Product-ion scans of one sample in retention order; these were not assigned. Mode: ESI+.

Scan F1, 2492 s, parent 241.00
51.0551|0.035;52.0226|0.038;213.9931|0.310;223.9776|0.064;232.0027|0.199;241.0036|1.000

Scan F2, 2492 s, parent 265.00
114.9715|0.023;223.9775|0.335;241.9877|1.000;256.0041|0.271;265.0038|0.745

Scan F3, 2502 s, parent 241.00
61.9360|0.180;63.0512|0.226;80.9915|0.212;110.0034|0.236;213.9936|1.000;223.9776|0.348;232.0039|0.953

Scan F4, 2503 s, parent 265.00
55.0459|0.023;182.2003|0.033;223.9775|0.427;241.9880|1.000;256.0042|0.251

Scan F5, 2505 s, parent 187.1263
83.0864|0.129;88.0223|1.000;104.9922|0.046;177.0609|0.031;187.1271|0.300

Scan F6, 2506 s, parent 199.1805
69.0708|0.197;72.0453|0.051;74.0974|1.000;75.1006|0.035;83.0862|0.046;100.0764|0.256;111.1174|0.187;152.8468|0.033;199.1809|0.191

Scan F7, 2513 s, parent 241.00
50.9110|0.045;51.9881|0.047;144.8554|0.067;213.9930|0.311;223.9769|0.115;232.0027|0.131;241.0035|1.000

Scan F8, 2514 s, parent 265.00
53.9705|0.022;70.0259|0.022;85.9869|0.023;131.1486|0.032;181.8765|0.025;223.9772|0.365;241.9881|1.000;256.0029|0.254

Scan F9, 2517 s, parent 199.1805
64.9987|0.029;69.0709|0.169;74.0974|1.000;100.0763|0.238;111.1173|0.170;136.0469|0.032;199.1812|0.173

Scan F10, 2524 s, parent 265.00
223.9772|0.401;241.9878|1.000;256.0038|0.261

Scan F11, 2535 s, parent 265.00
89.0162|0.030;223.9775|0.378;241.9643|0.045;241.9882|1.000;244.8272|0.033;247.7649|0.034;256.0044|0.264

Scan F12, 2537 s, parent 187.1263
83.0864|0.130;88.0223|1.000;96.0871|0.027;104.9931|0.034;187.1273|0.247

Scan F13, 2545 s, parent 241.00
57.9229|0.062;213.9936|0.414;232.0041|0.135;241.0040|1.000

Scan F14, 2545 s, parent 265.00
56.9693|0.026;129.9454|0.029;196.9674|0.037;223.9775|0.321;241.9880|1.000;256.0038|0.237

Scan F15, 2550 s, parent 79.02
51.5667|0.021;61.0118|0.225;62.0197|0.039;63.9988|0.714;65.9770|0.023;75.8165|0.026;79.0221|1.000

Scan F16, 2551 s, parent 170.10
72.0452|0.526;83.0864|0.079;89.0718|1.000;170.0969|0.344

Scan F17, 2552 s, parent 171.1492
55.0555|0.025;72.0454|0.587;83.0863|0.047;89.0718|1.000;171.1497|0.679

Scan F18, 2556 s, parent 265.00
191.9497|0.038;223.9776|0.378;237.9940|0.035;241.2234|0.040;241.9879|1.000;256.0036|0.234

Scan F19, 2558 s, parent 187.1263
70.0138|0.036;83.0865|0.215;88.0224|1.000;187.1268|0.264

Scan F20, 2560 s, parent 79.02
53.0496|0.019;61.0118|0.273;62.0195|0.048;63.9988|0.897;79.0221|1.000

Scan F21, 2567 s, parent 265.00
64.0322|0.032;91.9154|0.033;223.9780|0.397;241.9883|1.000;256.0048|0.255;265.0039|0.831

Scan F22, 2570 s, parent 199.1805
69.0708|0.115;74.0973|1.000;100.0763|0.311;111.1176|0.069;199.1806|0.226

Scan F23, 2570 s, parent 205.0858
57.0710|0.200;71.9976|0.044;116.0535|0.223;149.0237|1.000

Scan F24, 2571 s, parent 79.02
61.0117|0.246;62.0196|0.046;62.9911|0.026;63.9988|0.845;79.0221|1.000

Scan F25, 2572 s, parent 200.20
74.0973|1.000;100.0765|0.335;139.0835|0.066;181.9296|0.068;200.2010|0.558

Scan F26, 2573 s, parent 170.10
72.0453|0.585;83.0865|0.083;89.0717|1.000;170.0975|0.447

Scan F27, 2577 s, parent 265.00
63.9616|0.027;104.1083|0.028;223.9769|0.318;241.9879|1.000;256.0040|0.283;265.0038|0.708

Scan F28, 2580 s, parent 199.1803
69.0707|0.210;74.0974|1.000;75.1009|0.029;83.0861|0.041;89.1104|0.036;92.0616|0.031;100.0764|0.214;111.1172|0.036;199.1807|0.155

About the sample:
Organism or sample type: Geodermatophilaceae_bacterium
Mass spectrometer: Q Exactive
Preparation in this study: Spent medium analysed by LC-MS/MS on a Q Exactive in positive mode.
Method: Q Exactive, positive mode, LC-MS/MS
Treatment: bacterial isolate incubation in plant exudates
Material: spent medium
Strain: URHA0031
Data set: Avena isolates exudates uptake
